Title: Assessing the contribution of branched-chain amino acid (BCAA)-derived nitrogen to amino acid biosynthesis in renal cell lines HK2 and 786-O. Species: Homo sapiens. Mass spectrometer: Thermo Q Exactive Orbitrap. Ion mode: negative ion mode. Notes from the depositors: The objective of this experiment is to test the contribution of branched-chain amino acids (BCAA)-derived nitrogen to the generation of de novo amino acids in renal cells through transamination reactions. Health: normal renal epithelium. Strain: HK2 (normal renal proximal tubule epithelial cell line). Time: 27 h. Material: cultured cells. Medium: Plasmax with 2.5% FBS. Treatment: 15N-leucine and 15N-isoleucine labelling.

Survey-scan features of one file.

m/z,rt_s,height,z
373.044,89,1.3e5,1
295.133,89,1.3e5,-
313.238,89,7.9e4,-
195.069,89,7.1e4,-
195.138,89,7.1e4,-
315.253,89,7.0e4,-
295.154,89,6.3e4,-
285.134,89,6.3e4,-
279.161,89,6.0e4,-
329.153,89,5.2e4,-
269.139,90,4.0e5,1
554.288,90,3.6e5,1
114.936,90,2.7e5,-
241.056,90,1.5e5,-
307.165,90,1.5e5,-
423.238,90,1.0e5,-
522.282,90,9.7e4,-
534.318,90,9.5e4,-
298.071,90,8.8e4,-
261.133,90,5.9e4,-
245.139,90,5.7e4,-
381.202,90,5.3e4,-
255.123,90,5.1e4,-
528.272,92,7.1e5,1
552.272,92,6.5e5,1
506.287,92,6.0e5,1
253.144,92,3.5e5,-
597.303,92,3.2e5,1
526.256,92,2.5e5,1
359.164,92,2.2e5,1
735.528,92,1.9e5,1
425.217,92,1.5e5,-
409.222,92,1.3e5,-
556.303,92,1.1e5,-
599.320,92,1.0e5,-
207.138,92,1.0e5,-
324.290,92,9.9e4,-
325.165,92,9.9e4,-
504.272,92,9.3e4,-
305.175,92,8.9e4,-
300.087,92,7.4e4,-
648.423,92,6.9e4,-
247.169,92,6.9e4,-
480.272,92,6.9e4,-
209.094,92,6.9e4,-
253.123,92,6.2e4,-
213.149,92,6.2e4,-
314.103,92,6.2e4,-
223.108,92,5.2e4,-
411.238,93,6.2e5,1
431.219,93,5.6e5,1
135.066,93,5.3e5,-
429.079,93,3.7e5,1
427.232,93,3.1e5,1
221.154,93,2.6e5,-
249.031,93,2.0e5,-
211.133,93,1.9e5,-
530.289,93,1.3e5,-
633.375,93,1.2e5,-
616.470,93,1.0e5,1
478.256,93,9.9e4,-
209.154,93,9.7e4,-
219.186,93,8.0e4,-
307.154,93,7.5e4,-
282.076,93,6.8e4,-
571.287,93,5.4e4,-
164.084,93,5.3e4,-
224.056,93,5.1e4,-
474.233,94,7.3e5,1
500.277,94,3.0e5,1
524.277,94,1.9e5,1
443.228,94,1.7e5,-
235.133,94,1.5e5,-
526.292,94,1.4e5,-
447.214,94,1.3e5,-
490.228,94,1.2e5,-
299.025,94,1.2e5,-
459.223,94,8.8e4,-
235.121,94,7.4e4,-
610.335,94,7.0e4,-
506.323,94,6.6e4,-
253.086,94,5.3e4,-
291.159,94,5.2e4,-
502.293,94,5.1e4,-
478.292,96,6.8e5,1
355.064,96,3.5e5,-
436.282,96,3.0e5,1
462.298,96,2.5e5,1
477.166,96,1.5e5,-
480.309,96,1.4e5,-
475.169,96,1.1e5,-
375.158,96,1.1e5,-
239.092,96,9.9e4,-
498.261,96,7.8e4,-
506.223,96,7.7e4,-
464.313,96,7.6e4,-
191.038,96,7.3e4,-
435.250,96,6.4e4,-
94.993,96,5.7e4,-
130.095,96,5.5e4,-
151.076,96,5.5e4,-
582.340,97,5.1e5,1
262.144,97,1.5e5,-
167.037,97,1.3e5,-
238.108,97,1.3e5,-
494.324,97,1.2e5,-
568.361,97,8.4e4,-
255.102,97,7.0e4,-
138.019,98,6.5e5,-
556.324,98,5.4e5,1
242.175,98,3.7e5,-
143.915,98,1.9e5,-
329.160,98,1.6e5,-
452.277,98,1.5e5,-
526.313,98,1.2e5,-
540.329,98,1.2e5,-
385.149,98,8.7e4,-
351.032,98,8.2e4,-
275.113,98,7.8e4,-
450.261,98,7.6e4,-
198.864,98,7.6e4,-
169.098,99,5.2e5,1
129.092,99,4.9e5,-
245.096,99,3.8e5,-
402.176,99,3.1e5,1
285.125,99,2.6e5,-
356.067,99,7.0e4,-
337.905,99,6.9e4,-
209.012,99,6.8e4,-
554.308,99,6.2e4,-
328.154,99,6.0e4,-
355.175,99,5.8e4,-
367.154,99,5.5e4,-
188.074,101,2.9e5,-
171.102,101,1.9e5,-
353.160,101,8.5e4,-
228.159,101,7.4e4,-
165.091,101,5.5e4,-
325.155,101,5.4e4,-
387.165,102,2.7e5,-
403.160,102,1.4e5,-
341.280,102,1.1e5,-
225.007,102,9.0e4,-
397.197,102,7.1e4,-
297.170,102,6.8e4,-
153.091,102,5.5e4,-
196.866,103,3.2e5,-
211.097,103,7.7e4,-
199.061,103,6.0e4,-
233.102,103,6.0e4,-
579.332,105,8.0e5,1
121.029,105,7.9e5,-
160.043,105,6.7e5,-
103.040,105,5.6e5,-
171.065,105,3.3e5,1
227.128,105,3.1e5,-
523.269,105,2.2e5,-
245.056,105,2.0e5,-
170.082,105,1.8e5,-
140.071,105,1.5e5,-
244.118,105,1.3e5,-
240.103,105,1.2e5,-
187.060,105,1.2e5,-
223.075,105,1.1e5,-
280.980,105,1.1e5,-
201.076,105,1.0e5,-
142.050,105,8.8e4,-
441.199,105,8.2e4,-
205.063,106,6.9e5,1
84.009,106,5.0e5,-
153.071,106,3.9e5,-
203.049,106,3.3e5,-
138.086,106,2.4e5,-
366.164,106,2.2e5,-
283.006,106,2.0e5,-
156.066,106,1.9e5,-
189.076,106,1.9e5,-
267.064,106,1.8e5,-
181.070,106,1.7e5,-
351.020,106,1.6e5,-
136.070,106,1.2e5,-
82.070,106,1.2e5,-
240.123,106,1.1e5,-
227.092,106,9.8e4,-
310.129,106,9.7e4,-
226.108,106,8.8e4,-
199.097,106,8.7e4,-
184.079,107,8.0e5,-
268.059,107,5.8e5,-
176.038,107,5.7e5,-
170.996,107,5.4e5,-
353.048,107,3.7e5,1
435.024,107,1.9e5,-
94.993,107,1.7e5,-
242.102,107,1.6e5,-
180.812,107,1.1e5,-
215.092,107,1.0e5,-
279.069,107,9.3e4,-
158.082,107,9.3e4,-
157.050,107,8.8e4,-
